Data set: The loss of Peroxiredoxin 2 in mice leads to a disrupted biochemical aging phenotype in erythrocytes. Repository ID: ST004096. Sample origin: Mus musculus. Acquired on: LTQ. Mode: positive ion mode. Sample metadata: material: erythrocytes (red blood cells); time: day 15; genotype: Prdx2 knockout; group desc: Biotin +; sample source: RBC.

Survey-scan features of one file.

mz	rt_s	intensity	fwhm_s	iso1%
151.0	33	1.7e5	4	-
105.0	33	9.5e4	4	-
166.9	33	8.3e4	5	-
133.0	34	7.7e4	4	-
147.1	34	3.4e5	2	12
190.3	36	1.2e5	2	-
834.5	37	7.4e4	3	-
378.8	38	8.7e4	4	-
152.9	38	3.5e5	3	5
410.7	38	2.5e5	4	8
782.4	38	1.3e5	3	29
496.6	38	8.7e4	3	-
850.5	38	8.0e4	3	33
594.5	38	7.9e4	3	27
107.0	38	1.3e6	4	2
190.9	38	1.0e6	3	3
122.9	38	9.7e5	4	-
168.7	38	7.3e5	3	-
258.8	38	4.5e5	4	5
342.7	38	4.1e5	3	5
274.8	38	4.0e5	3	6
326.7	38	3.8e5	4	-
206.9	38	3.7e5	3	9
478.7	38	2.6e5	3	13
494.6	38	2.5e5	3	13
426.7	38	2.2e5	3	10
358.7	38	2.1e5	3	8
562.6	38	2.0e5	3	21
630.5	38	1.9e5	3	21
578.5	38	1.8e5	3	25
546.6	38	1.8e5	4	18
646.5	38	1.6e5	2	25
510.6	38	1.6e5	3	17
714.5	38	1.6e5	3	27
290.8	38	1.5e5	3	-
698.5	38	1.5e5	3	22
125.0	38	1.4e5	4	-
462.7	38	1.4e5	5	11
614.6	38	1.4e5	3	24
766.5	38	1.1e5	3	24
798.4	38	1.1e5	3	-
682.5	38	1.0e5	4	19
530.7	38	1.0e5	4	19
730.4	38	1.0e5	3	24
662.5	38	1.0e5	3	63
442.6	38	9.6e4	2	-
598.7	38	9.4e4	4	-
580.5	38	9.2e4	3	25
564.6	38	8.4e4	3	14
189.2	39	2.4e6	1	-
175.0	39	7.6e5	4	4
242.9	39	3.0e5	5	4
227.1	39	2.6e5	2	-
159.0	39	2.2e5	5	-
310.8	39	2.1e5	5	-
294.9	39	8.4e4	4	9
211.1	39	7.6e4	1	-
104.1	39	8.8e5	1	7
246.2	39	1.2e5	1	13
106.1	39	3.6e5	1	-
185.0	39	1.6e5	1	-
121.1	39	1.3e5	1	-
137.0	39	1.1e5	3	16
147.1	40	1.9e6	2	9
134.1	40	1.0e5	1	-
216.1	40	7.5e4	2	-
226.1	40	4.1e5	2	-
210.1	40	3.6e5	2	-
131.0	40	1.1e5	4	-
117.0	40	9.5e4	6	-
99.2	40	9.0e4	5	-
383.8	40	8.6e4	2	-
285.9	41	1.5e6	3	8
258.1	41	5.8e5	2	-
397.0	41	1.3e5	4	15
396.1	41	8.5e4	28	-
277.1	41	8.2e4	2	-
170.1	41	1.1e6	3	10
357.0	41	5.7e5	2	16
285.2	41	5.5e5	3	-
374.8	41	4.0e5	2	15
152.1	41	3.3e5	3	-
169.1	41	3.0e5	4	-
339.1	41	2.7e5	2	14
356.1	41	2.6e5	3	-
472.7	41	2.0e5	4	15
187.9	41	1.8e5	3	-
219.9	41	1.6e5	3	18
201.2	41	1.6e5	2	-
373.8	41	1.3e5	2	-
338.2	41	1.1e5	2	-
187.2	41	8.3e4	3	-
118.1	42	5.5e5	3	8
205.1	42	5.0e5	4	-
202.0	42	3.4e5	3	13
176.1	42	2.5e5	2	9
132.1	44	6.5e5	2	-
116.1	46	2.1e5	2	-
162.1	46	9.4e4	2	-
230.1	48	1.7e5	3	14
457.1	48	1.0e5	2	29
335.1	50	1.7e5	3	-
306.1	54	7.9e4	3	17
160.1	54	8.1e5	2	10
219.1	60	1.0e5	2	15
118.1	61	2.4e5	2	-
204.1	63	1.4e6	2	13
170.0	65	1.0e7	2	8
338.7	65	2.3e5	2	21
348.1	66	2.2e6	2	12
694.8	66	1.7e5	2	-
303.9	67	1.6e5	2	-
153.1	68	3.8e7	2	6
304.7	68	1.2e6	2	16
338.1	68	3.3e5	2	18
151.2	68	1.7e5	4	-
150.1	68	5.0e5	2	-
114.1	69	2.5e5	2	12
670.9	69	8.5e4	1	18
308.1	70	1.1e7	1	13
614.8	70	6.2e5	1	29
921.6	70	1.5e5	1	50
123.1	70	4.7e5	2	-
137.1	70	1.8e5	4	-
664.0	74	2.5e6	2	23
332.7	74	4.2e5	2	6
262.1	75	2.0e5	2	14
202.1	76	2.4e5	2	17
124.1	78	1.1e6	2	5
107.1	78	5.2e5	3	4
360.1	78	1.1e5	2	17
290.1	78	8.9e5	2	13
138.9	78	2.8e5	3	8
130.1	79	7.6e4	2	-
307.2	81	1.7e7	2	14
186.1	81	1.1e7	2	9
613.1	81	6.4e6	2	29
705.1	81	1.2e5	2	50
185.2	81	4.9e5	2	-
371.0	81	8.3e4	3	-
388.2	83	1.0e5	2	15
132.1	88	1.4e5	2	-
138.1	90	9.8e4	2	-
135.1	90	4.2e7	2	8
268.9	90	1.3e6	2	-
268.2	90	2.9e5	2	-
529.0	90	9.6e4	2	42
132.2	91	5.6e5	2	16
126.1	93	3.9e5	2	13
169.1	97	1.2e5	5	-
152.1	98	9.4e4	20	-
182.1	99	8.6e4	2	-
168.1	100	1.1e5	14	-
100.1	101	1.4e5	2	15
174.1	111	2.7e7	2	9
347.0	111	6.6e5	2	17
173.2	112	1.5e6	2	-
172.3	112	1.8e5	2	-
346.2	112	1.3e5	2	-
567.8	112	8.7e4	2	49
247.1	112	1.7e5	2	15
166.1	113	2.4e5	2	-
100.1	114	2.4e5	2	12
226.0	119	1.4e5	2	16
212.0	119	1.3e5	8	19
195.1	119	1.1e5	27	-
220.1	123	1.4e5	2	12
279.9	128	9.5e4	4	9
146.0	130	9.0e4	2	-
129.1	131	8.0e4	3	-
210.1	133	2.1e7	2	12
419.0	133	9.5e5	2	38
418.2	133	2.9e5	2	-
256.1	136	8.1e4	3	17
270.0	136	1.6e5	2	17
316.2	136	9.0e4	2	24
130.2	138	1.0e6	8	12
240.0	138	1.1e5	4	15
195.9	148	1.7e5	65	-
114.1	149	6.3e5	2	9
314.1	150	1.6e5	2	22
197.0	155	3.5e5	2	-
198.0	155	1.1e5	2	-
170.1	156	1.1e6	2	13
187.0	156	5.7e5	2	18
191.1	156	3.7e5	2	-
358.9	156	2.3e5	2	-
359.9	156	1.3e5	2	31
192.1	156	1.0e5	2	21
337.8	156	8.0e4	1	18
169.1	156	4.7e6	2	-
186.0	156	2.1e6	2	-
168.1	156	7.9e5	2	-
336.7	156	2.0e5	2	-
358.0	156	1.1e5	1	-
353.0	157	1.5e5	2	-
368.0	157	6.1e5	2	-
385.6	157	3.9e5	2	22
384.3	157	9.5e4	3	-
185.1	157	9.4e6	2	-
